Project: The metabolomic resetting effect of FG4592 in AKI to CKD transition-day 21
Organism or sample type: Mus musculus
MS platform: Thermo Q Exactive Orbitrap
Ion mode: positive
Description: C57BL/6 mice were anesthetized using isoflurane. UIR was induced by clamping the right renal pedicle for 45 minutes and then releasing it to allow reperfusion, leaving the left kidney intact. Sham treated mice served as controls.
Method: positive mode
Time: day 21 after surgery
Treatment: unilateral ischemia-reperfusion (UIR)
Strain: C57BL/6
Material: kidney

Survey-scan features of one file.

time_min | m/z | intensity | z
1.80 | 95.1 | 4.1e5 | -
1.80 | 299.0 | 3.9e5 | -
1.80 | 241.0 | 3.5e5 | -
1.80 | 99.1 | 3.4e5 | -
1.80 | 337.2 | 2.9e5 | -
1.80 | 96.0 | 2.4e5 | -
1.80 | 154.1 | 2.3e5 | -
1.82 | 229.2 | 4.3e6 | 1
1.82 | 148.1 | 2.0e6 | -
1.82 | 262.1 | 1.8e6 | -
1.82 | 144.1 | 1.5e6 | -
1.82 | 194.1 | 1.3e6 | 1
1.82 | 171.1 | 1.1e6 | -
1.82 | 230.1 | 1.0e6 | -
1.82 | 291.0 | 6.5e5 | -
1.82 | 187.1 | 6.3e5 | -
1.82 | 319.2 | 6.1e5 | -
1.82 | 260.1 | 4.2e5 | -
1.82 | 168.1 | 4.0e5 | -
1.82 | 112.0 | 2.5e5 | -
1.85 | 143.0 | 1.2e6 | -
1.85 | 324.2 | 1.1e6 | 1
1.85 | 301.1 | 5.3e5 | -
1.85 | 224.1 | 4.8e5 | -
1.87 | 114.1 | 2.1e6 | 1
1.87 | 313.0 | 2.1e6 | 1
1.87 | 155.1 | 1.9e6 | -
1.87 | 111.1 | 9.2e5 | -
1.87 | 196.0 | 7.5e5 | -
1.87 | 212.1 | 4.5e5 | -
1.87 | 110.0 | 2.3e5 | -
1.90 | 204.1 | 3.1e6 | -
1.90 | 223.1 | 5.5e5 | -
1.90 | 337.1 | 4.4e5 | 1
1.90 | 216.1 | 4.3e5 | -
1.90 | 234.9 | 4.1e5 | -
1.92 | 254.1 | 3.2e6 | -
1.92 | 200.1 | 9.1e5 | -
1.92 | 201.1 | 4.3e5 | -
1.92 | 184.1 | 3.0e5 | -
1.94 | 128.1 | 2.8e6 | -
1.94 | 190.1 | 1.2e6 | -
1.94 | 194.0 | 9.9e5 | -
1.94 | 428.0 | 8.8e5 | -
1.94 | 324.2 | 8.8e5 | -
1.94 | 245.1 | 7.0e5 | -
1.94 | 224.1 | 5.8e5 | -
1.94 | 140.1 | 4.4e5 | -
1.94 | 88.1 | 3.9e5 | -
1.94 | 194.1 | 3.8e5 | -
1.94 | 242.6 | 3.5e5 | -
1.94 | 117.1 | 2.5e5 | -
1.94 | 214.1 | 2.2e5 | -
1.94 | 222.1 | 2.0e5 | -
1.97 | 127.0 | 2.9e6 | -
1.97 | 283.1 | 2.5e6 | -
1.97 | 174.1 | 2.5e6 | -
1.97 | 160.1 | 2.4e6 | 1
1.97 | 190.1 | 1.9e6 | -
1.97 | 169.1 | 1.6e6 | -
1.97 | 172.1 | 1.1e6 | -
1.97 | 210.1 | 1.1e6 | 1
1.97 | 307.1 | 8.3e5 | -
1.97 | 188.1 | 7.3e5 | -
1.97 | 100.1 | 4.3e5 | -
1.99 | 145.0 | 4.1e6 | -
1.99 | 148.1 | 3.7e6 | -
1.99 | 137.0 | 2.5e6 | -
1.99 | 244.1 | 2.1e6 | 1
1.99 | 128.1 | 1.5e6 | -
1.99 | 141.1 | 7.2e5 | -
1.99 | 167.1 | 2.4e5 | -
2.02 | 431.0 | 1.7e6 | -
2.02 | 187.1 | 6.8e5 | -
2.02 | 415.0 | 6.2e5 | -
2.02 | 352.2 | 3.9e5 | -
2.02 | 203.1 | 3.8e5 | -
2.02 | 89.1 | 2.4e5 | -
2.04 | 219.1 | 3.6e6 | -
2.04 | 173.1 | 2.8e6 | -
2.04 | 189.1 | 2.8e6 | -
2.04 | 161.1 | 2.4e6 | -
2.04 | 186.1 | 6.8e5 | -
2.04 | 98.1 | 3.5e5 | -
2.06 | 248.1 | 3.5e6 | 1
2.06 | 151.1 | 2.9e6 | -
2.06 | 304.2 | 2.8e6 | -
2.06 | 226.1 | 2.8e6 | 1
2.06 | 100.0 | 2.8e6 | -
2.06 | 262.1 | 2.7e6 | -
2.06 | 150.1 | 2.6e6 | -
2.06 | 247.1 | 2.5e6 | 1
2.06 | 228.1 | 2.3e6 | -
2.06 | 313.1 | 2.2e6 | -
2.06 | 231.1 | 2.1e6 | -
2.06 | 150.1 | 1.8e6 | -
2.06 | 154.0 | 1.7e6 | -
2.06 | 126.1 | 1.7e6 | -
2.06 | 364.1 | 1.6e6 | -
2.06 | 199.2 | 1.6e6 | -
2.06 | 112.1 | 1.6e6 | -
2.06 | 189.1 | 1.4e6 | -
2.06 | 244.1 | 1.3e6 | -
2.06 | 307.1 | 1.2e6 | -
2.06 | 186.1 | 1.2e6 | -
2.06 | 159.0 | 1.0e6 | -
2.06 | 157.1 | 1.0e6 | -
2.06 | 186.1 | 1.0e6 | -
2.06 | 84.1 | 1.0e6 | -
2.06 | 275.1 | 9.8e5 | -
2.06 | 134.0 | 9.1e5 | -
2.06 | 150.0 | 7.0e5 | -
2.06 | 334.2 | 5.8e5 | 1
2.06 | 256.1 | 5.7e5 | -
2.06 | 246.1 | 5.5e5 | -
2.06 | 324.1 | 5.0e5 | -
2.06 | 180.1 | 5.0e5 | -
2.06 | 779.4 | 4.9e5 | -
2.06 | 163.1 | 4.5e5 | -
2.06 | 122.1 | 3.5e5 | -
2.06 | 175.1 | 3.2e5 | -
2.06 | 92.6 | 3.2e5 | -
2.08 | 294.1 | 3.8e6 | -
2.08 | 213.1 | 3.5e6 | 1
2.08 | 199.1 | 3.3e6 | 1
2.08 | 102.1 | 3.1e6 | -
2.08 | 365.2 | 3.1e6 | -
2.08 | 114.0 | 2.6e6 | -
2.08 | 277.1 | 2.5e6 | 1
2.08 | 186.1 | 2.4e6 | -
2.08 | 190.1 | 2.4e6 | -
2.08 | 228.1 | 2.3e6 | 1
2.08 | 156.1 | 2.3e6 | 1
2.08 | 215.1 | 2.2e6 | -
2.08 | 214.1 | 2.0e6 | -
2.08 | 239.1 | 1.8e6 | -
2.08 | 193.1 | 1.8e6 | -
2.08 | 261.1 | 1.7e6 | -
2.08 | 245.1 | 1.6e6 | -
2.08 | 180.1 | 1.5e6 | -
2.08 | 154.0 | 1.5e6 | -
2.08 | 276.1 | 1.4e6 | -
2.08 | 212.1 | 1.4e6 | -
2.08 | 327.0 | 1.4e6 | -
2.08 | 234.1 | 1.3e6 | -
2.08 | 143.1 | 1.2e6 | -
2.08 | 166.1 | 1.2e6 | -
2.08 | 197.1 | 9.3e5 | -
2.08 | 171.1 | 8.6e5 | -
2.08 | 161.1 | 5.1e5 | -
2.08 | 428.1 | 5.1e5 | -
2.08 | 260.1 | 3.3e5 | -
2.08 | 175.1 | 3.3e5 | -
2.08 | 141.1 | 2.6e5 | -
2.08 | 97.0 | 2.0e5 | -
2.10 | 319.1 | 3.7e6 | -
2.10 | 171.1 | 2.2e6 | -
2.10 | 241.2 | 1.5e6 | -
2.10 | 199.2 | 8.1e5 | -
2.10 | 91.1 | 6.3e5 | -
2.10 | 107.1 | 5.6e5 | -
2.12 | 326.1 | 3.4e6 | 1
2.12 | 460.2 | 1.8e6 | -
2.12 | 269.1 | 1.6e6 | 1
2.12 | 118.1 | 1.5e6 | -
2.12 | 267.1 | 1.3e6 | -
2.12 | 363.1 | 1.1e6 | -
2.12 | 193.1 | 8.3e5 | -
2.12 | 164.1 | 8.1e5 | -
2.12 | 95.0 | 8.0e5 | -
2.12 | 83.1 | 7.9e5 | -
2.12 | 172.1 | 5.6e5 | -
2.12 | 288.1 | 4.5e5 | -
2.12 | 110.1 | 3.7e5 | -
2.12 | 164.1 | 2.9e5 | -
2.14 | 104.1 | 1.9e6 | -
2.14 | 171.1 | 1.7e6 | 1
2.14 | 324.2 | 1.7e6 | -
2.14 | 130.1 | 1.1e6 | -
2.14 | 155.1 | 4.2e5 | -
2.16 | 136.1 | 4.1e6 | -
2.16 | 116.1 | 2.8e6 | -
2.16 | 114.1 | 1.9e6 | 1
2.16 | 230.1 | 1.8e6 | -
2.16 | 110.0 | 6.5e5 | -
2.16 | 174.1 | 5.6e5 | -
2.16 | 134.0 | 3.6e5 | -
2.16 | 179.1 | 2.4e5 | -
2.16 | 222.1 | 2.0e5 | -
2.19 | 136.1 | 3.7e6 | -
2.19 | 183.1 | 2.0e6 | -
2.19 | 230.1 | 1.6e6 | -
2.19 | 89.1 | 5.0e5 | -
2.19 | 234.9 | 4.9e5 | -
2.19 | 237.2 | 4.5e5 | -
2.21 | 130.1 | 9.1e5 | -
2.21 | 131.1 | 6.1e5 | -
2.21 | 261.1 | 3.8e5 | -
2.21 | 99.1 | 3.6e5 | -
2.21 | 147.1 | 3.0e5 | -
2.21 | 112.1 | 2.8e5 | -
2.24 | 144.1 | 2.2e6 | -
2.24 | 171.1 | 2.0e6 | 1
2.24 | 126.1 | 1.0e6 | -
2.24 | 155.0 | 1.0e6 | -
2.24 | 87.0 | 7.9e5 | -
2.24 | 140.1 | 4.2e5 | -
2.24 | 111.1 | 3.0e5 | -
2.26 | 116.1 | 2.4e6 | 1
2.26 | 104.1 | 1.9e6 | -
2.26 | 129.1 | 6.4e5 | -
2.26 | 119.1 | 5.8e5 | -
2.26 | 154.1 | 3.3e5 | -
2.26 | 455.1 | 2.5e5 | -
2.29 | 158.1 | 1.4e6 | -
2.29 | 136.0 | 4.9e5 | -
2.29 | 107.1 | 4.7e5 | -
2.31 | 324.2 | 1.8e6 | -
2.31 | 114.1 | 1.7e6 | 1
2.33 | 194.1 | 3.1e6 | 1
2.33 | 145.0 | 2.7e6 | -
2.33 | 174.1 | 1.9e6 | 1
2.33 | 314.1 | 6.7e5 | 1
2.33 | 136.0 | 6.7e5 | -
2.33 | 276.1 | 5.7e5 | -
2.33 | 169.1 | 3.5e5 | -
2.33 | 111.0 | 2.1e5 | -
2.36 | 132.1 | 2.6e6 | -
2.36 | 143.0 | 1.1e6 | -
2.36 | 364.1 | 6.0e5 | -
2.36 | 138.1 | 5.8e5 | -
2.36 | 263.1 | 4.5e5 | -
2.36 | 221.1 | 3.3e5 | -
2.36 | 147.1 | 3.1e5 | -
2.36 | 168.1 | 3.1e5 | -
2.36 | 112.0 | 2.5e5 | -
2.36 | 154.0 | 2.5e5 | -
2.36 | 140.0 | 2.4e5 | -
2.36 | 140.0 | 2.3e5 | -
2.36 | 174.1 | 2.3e5 | -
2.36 | 179.1 | 2.1e5 | -
2.39 | 114.0 | 1.3e6 | -
2.39 | 88.1 | 3.6e5 | -
2.39 | 135.1 | 2.7e5 | -
2.41 | 127.0 | 2.7e6 | -
2.41 | 128.1 | 1.5e6 | -
2.41 | 204.1 | 1.4e6 | -
2.41 | 224.1 | 1.1e6 | -
2.41 | 120.1 | 8.5e5 | -
2.41 | 129.0 | 7.4e5 | -
2.41 | 301.1 | 6.3e5 | -
2.41 | 137.1 | 4.5e5 | -
2.41 | 140.1 | 3.3e5 | -
2.41 | 282.9 | 3.1e5 | -
2.41 | 135.1 | 2.7e5 | -
2.41 | 169.1 | 2.6e5 | -
2.41 | 250.1 | 2.4e5 | -
2.41 | 262.1 | 2.0e5 | -
2.43 | 205.1 | 3.3e6 | -
2.43 | 126.1 | 9.6e5 | -
2.43 | 129.1 | 6.2e5 | -
2.43 | 107.1 | 5.5e5 | -
2.43 | 100.1 | 4.1e5 | -
2.43 | 349.1 | 2.4e5 | -
2.43 | 214.1 | 2.1e5 | -
2.43 | 231.0 | 2.1e5 | -
2.46 | 113.0 | 3.1e6 | -
2.46 | 144.1 | 1.7e6 | 1
2.46 | 276.1 | 1.5e6 | 1
2.46 | 133.1 | 1.4e6 | -
2.46 | 128.1 | 1.3e6 | -
2.46 | 158.1 | 1.1e6 | 1
2.46 | 153.1 | 2.7e5 | -
2.46 | 122.1 | 2.2e5 | -
2.48 | 133.1 | 3.4e6 | -
2.48 | 144.1 | 1.9e6 | 1
2.48 | 102.1 | 1.4e6 | -
2.48 | 216.1 | 1.2e6 | -
2.48 | 325.2 | 6.1e5 | -
2.48 | 166.1 | 5.9e5 | 1
2.48 | 99.1 | 4.8e5 | -
2.48 | 87.1 | 4.1e5 | -
2.48 | 236.1 | 3.8e5 | -
2.48 | 195.1 | 3.6e5 | -
2.48 | 153.1 | 3.5e5 | -
2.48 | 192.1 | 3.4e5 | -
2.48 | 313.1 | 3.2e5 | -
2.50 | 104.1 | 1.2e6 | -
2.50 | 295.2 | 7.4e5 | 1
2.50 | 140.1 | 4.1e5 | -
2.50 | 203.1 | 3.2e5 | -
2.50 | 125.1 | 3.1e5 | -
2.50 | 147.1 | 3.0e5 | -
2.50 | 115.1 | 2.8e5 | -
2.53 | 205.1 | 1.1e6 | -
2.53 | 213.1 | 7.7e5 | -
2.53 | 114.1 | 7.3e5 | -
2.53 | 200.1 | 7.0e5 | -
2.53 | 135.1 | 3.3e5 | -
2.53 | 249.1 | 2.3e5 | -
2.53 | 225.1 | 2.0e5 | -
2.55 | 169.0 | 3.1e6 | 1
2.55 | 145.1 | 2.8e6 | -
2.55 | 229.2 | 1.5e6 | 1
2.55 | 151.1 | 1.0e6 | -
2.55 | 130.1 | 7.9e5 | -
2.55 | 223.1 | 6.2e5 | -
2.55 | 135.0 | 2.0e5 | -
2.58 | 169.0 | 3.9e6 | 1
2.58 | 410.3 | 2.5e6 | 1
2.58 | 199.2 | 1.1e6 | 1
2.58 | 111.1 | 9.2e5 | -
2.58 | 219.1 | 7.6e5 | -
2.58 | 129.1 | 6.7e5 | -
2.58 | 119.1 | 4.4e5 | -
2.58 | 121.1 | 3.6e5 | -
2.58 | 143.1 | 2.4e5 | -
2.58 | 156.1 | 2.4e5 | -
2.58 | 211.1 | 2.3e5 | -
2.58 | 162.1 | 2.1e5 | -
2.60 | 133.1 | 6.8e5 | -
2.60 | 133.0 | 5.6e5 | -
2.60 | 294.1 | 4.6e5 | -
2.60 | 187.1 | 3.2e5 | -
2.60 | 184.1 | 2.6e5 | -
2.60 | 115.1 | 2.5e5 | -
2.60 | 214.1 | 2.5e5 | -
2.60 | 179.1 | 2.1e5 | -
2.63 | 150.0 | 2.4e6 | 1
2.63 | 128.1 | 1.5e6 | -
2.63 | 132.1 | 9.6e5 | -
2.63 | 268.1 | 9.5e5 | 1
2.63 | 391.3 | 9.0e5 | -
2.63 | 182.1 | 7.8e5 | -
2.63 | 158.1 | 6.6e5 | -
2.63 | 132.1 | 4.0e5 | -
2.63 | 247.1 | 2.1e5 | -
2.65 | 221.1 | 5.0e5 | -
2.65 | 123.0 | 3.8e5 | -
2.65 | 202.1 | 2.8e5 | -
2.67 | 214.1 | 1.8e6 | 1
2.67 | 152.1 | 1.8e6 | -
2.67 | 224.1 | 1.1e6 | -
2.67 | 287.2 | 1.1e6 | 1
2.67 | 237.2 | 4.8e5 | -
2.67 | 112.1 | 2.8e5 | -
2.67 | 215.1 | 2.1e5 | -
2.70 | 102.1 | 1.8e6 | 1
2.70 | 229.2 | 1.6e6 | -
2.70 | 138.0 | 1.1e6 | -
2.70 | 182.1 | 5.7e5 | -
2.70 | 193.1 | 5.0e5 | -
2.70 | 88.0 | 3.5e5 | -
2.70 | 128.1 | 3.3e5 | -
2.70 | 190.1 | 2.9e5 | -
2.70 | 129.0 | 2.0e5 | -
2.72 | 145.0 | 2.7e6 | -
2.72 | 284.1 | 2.3e6 | 1
2.72 | 152.1 | 1.7e6 | -
2.72 | 210.1 | 4.1e5 | -
2.72 | 222.1 | 3.8e5 | -
2.72 | 152.1 | 3.3e5 | -
2.72 | 215.0 | 3.0e5 | -
2.72 | 211.1 | 2.0e5 | -
2.75 | 273.1 | 2.4e6 | -
2.75 | 138.0 | 2.2e6 | 1
2.75 | 116.1 | 2.1e6 | -
2.75 | 224.1 | 1.3e6 | -
2.75 | 120.1 | 1.0e6 | -
2.75 | 136.1 | 8.7e5 | -
2.75 | 159.0 | 5.3e5 | -
2.75 | 119.1 | 4.3e5 | -
2.75 | 252.1 | 3.0e5 | -
2.75 | 148.1 | 2.1e5 | -
2.77 | 171.1 | 1.9e6 | -
2.77 | 287.2 | 1.7e6 | 1
2.77 | 204.1 | 7.7e5 | -
2.77 | 156.0 | 7.7e5 | 1
2.77 | 114.1 | 6.6e5 | -
2.77 | 107.1 | 5.7e5 | -
2.77 | 147.1 | 2.9e5 | -
2.77 | 155.1 | 2.5e5 | -
2.77 | 154.1 | 2.4e5 | -
2.77 | 405.1 | 2.3e5 | -
2.77 | 163.1 | 2.0e5 | -
2.80 | 127.0 | 2.2e6 | 1
2.80 | 114.1 | 1.4e6 | -
2.80 | 312.1 | 1.1e6 | 1
2.80 | 160.1 | 4.9e5 | -
2.80 | 156.1 | 3.8e5 | -
2.80 | 239.1 | 3.5e5 | -
2.80 | 294.1 | 3.2e5 | -
2.82 | 228.1 | 1.4e6 | -
2.82 | 270.1 | 4.3e5 | -
2.82 | 205.1 | 3.4e5 | -
2.82 | 166.1 | 2.2e5 | -
2.82 | 117.1 | 2.1e5 | -
2.85 | 324.2 | 3.6e6 | 1
2.85 | 229.1 | 1.4e6 | 1
2.85 | 128.1 | 1.3e6 | -
